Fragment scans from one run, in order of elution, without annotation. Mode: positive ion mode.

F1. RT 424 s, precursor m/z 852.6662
mz = np.array([794.6060,852.6539,184.0729])
intensity = np.array([100,26,12])

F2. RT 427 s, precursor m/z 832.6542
mz = np.array([774.5989,184.0726,773.5103,649.5150])
intensity = np.array([100,14,13,13])

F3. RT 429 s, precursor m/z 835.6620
mz = np.array([776.5302,652.5361,184.0739,630.5544,651.5336,775.5269,146.9822,832.9248,812.6161])
intensity = np.array([100,74,25,13,12,11,6,6,6])

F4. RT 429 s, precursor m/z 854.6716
mz = np.array([796.6221,854.6653,184.0735])
intensity = np.array([100,23,11])

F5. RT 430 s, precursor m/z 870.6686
mz = np.array([812.6144,870.6673,184.0743])
intensity = np.array([100,14,10])

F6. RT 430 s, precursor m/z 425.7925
mz = np.array([345.2096,323.2195])
intensity = np.array([100,7])

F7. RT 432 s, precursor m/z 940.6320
mz = np.array([746.6017,940.6329,184.0743,389.0649,371.0570,195.0361])
intensity = np.array([100,29,10,10,8,7])

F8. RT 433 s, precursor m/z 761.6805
mz = np.array([184.0738,185.0768,186.0777,743.6375])
intensity = np.array([100,28,11,5])

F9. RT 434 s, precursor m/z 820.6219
mz = np.array([762.6001,820.6266,184.0742])
intensity = np.array([100,63,20])

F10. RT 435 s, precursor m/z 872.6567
mz = np.array([814.6209,872.6573,184.0728,813.6210])
intensity = np.array([100,67,15,13])

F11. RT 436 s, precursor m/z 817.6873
mz = np.array([759.6363,817.6787,184.0735,759.5601,758.5215])
intensity = np.array([100,38,27,6,5])

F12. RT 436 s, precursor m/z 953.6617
mz = np.array([759.6367,953.6663,184.0733])
intensity = np.array([100,23,15])

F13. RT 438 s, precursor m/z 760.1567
mz = np.array([184.0740,185.0767])
intensity = np.array([100,6])

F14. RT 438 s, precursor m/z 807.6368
mz = np.array([807.6304,748.5574,624.5682,184.0742,579.5312,720.5488])
intensity = np.array([100,26,15,2,2,2])

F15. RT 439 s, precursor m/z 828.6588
mz = np.array([770.6038,828.6466,184.0736])
intensity = np.array([100,30,14])

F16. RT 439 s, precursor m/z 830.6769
mz = np.array([772.6180,830.6682,184.0723])
intensity = np.array([100,21,13])

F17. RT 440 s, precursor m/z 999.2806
mz = np.array([999.2885,355.0753,372.1001,964.2518,430.0879,371.1043,789.6460,429.0861,445.1125,356.0723])
intensity = np.array([100,16,13,13,11,10,9,9,8,8])

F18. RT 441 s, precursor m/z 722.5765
mz = np.array([581.5405,580.5369,579.5329])
intensity = np.array([100,17,13])

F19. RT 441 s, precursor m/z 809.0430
mz = np.array([625.5739,184.0736,788.6360,749.5540,749.5814,788.5978,749.5146,789.6424,624.5559,789.6074])
intensity = np.array([100,92,46,42,32,27,21,16,14,12])

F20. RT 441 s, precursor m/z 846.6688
mz = np.array([788.6151,846.6599,184.0744])
intensity = np.array([100,20,13])

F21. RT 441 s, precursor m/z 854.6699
mz = np.array([796.6213,854.6747,184.0737])
intensity = np.array([100,15,11])

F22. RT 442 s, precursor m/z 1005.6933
mz = np.array([811.6680,1005.6937,184.0742])
intensity = np.array([100,22,14])

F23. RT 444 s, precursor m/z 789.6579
mz = np.array([184.0730,185.0757,787.0926,124.9995])
intensity = np.array([100,40,17,8])

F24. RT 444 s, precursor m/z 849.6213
mz = np.array([791.6255,184.0733,790.6222,185.0758,790.5519])
intensity = np.array([100,61,17,10,10])

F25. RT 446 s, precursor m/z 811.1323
mz = np.array([184.0736,793.6570])
intensity = np.array([100,5])

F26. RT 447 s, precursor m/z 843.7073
mz = np.array([785.6533,843.6994,184.0730,785.5732])
intensity = np.array([100,23,19,5])

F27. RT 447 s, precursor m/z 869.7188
mz = np.array([811.6660,869.7066,184.0732])
intensity = np.array([100,19,18])

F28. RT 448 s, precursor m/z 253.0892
mz = np.array([195.0368,116.9688,59.0632,253.0915,134.9792])
intensity = np.array([100,69,41,9,6])

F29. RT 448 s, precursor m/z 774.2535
mz = np.array([184.0737,185.0751])
intensity = np.array([100,11])

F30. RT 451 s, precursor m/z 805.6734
mz = np.array([805.6755,184.0735,747.6082,746.6025,796.6360,788.6130,800.6680,773.6568,622.6165,795.6315])
intensity = np.array([100,24,6,2,2,2,2,2,2,1])

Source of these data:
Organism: Homo sapiens
Method: QTOF positive mode
Clinical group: treatment-resistant depression
Material: blood plasma
Treatment: electroconvulsive therapy
Time: about 3 weeks, before tenth ECT
Title: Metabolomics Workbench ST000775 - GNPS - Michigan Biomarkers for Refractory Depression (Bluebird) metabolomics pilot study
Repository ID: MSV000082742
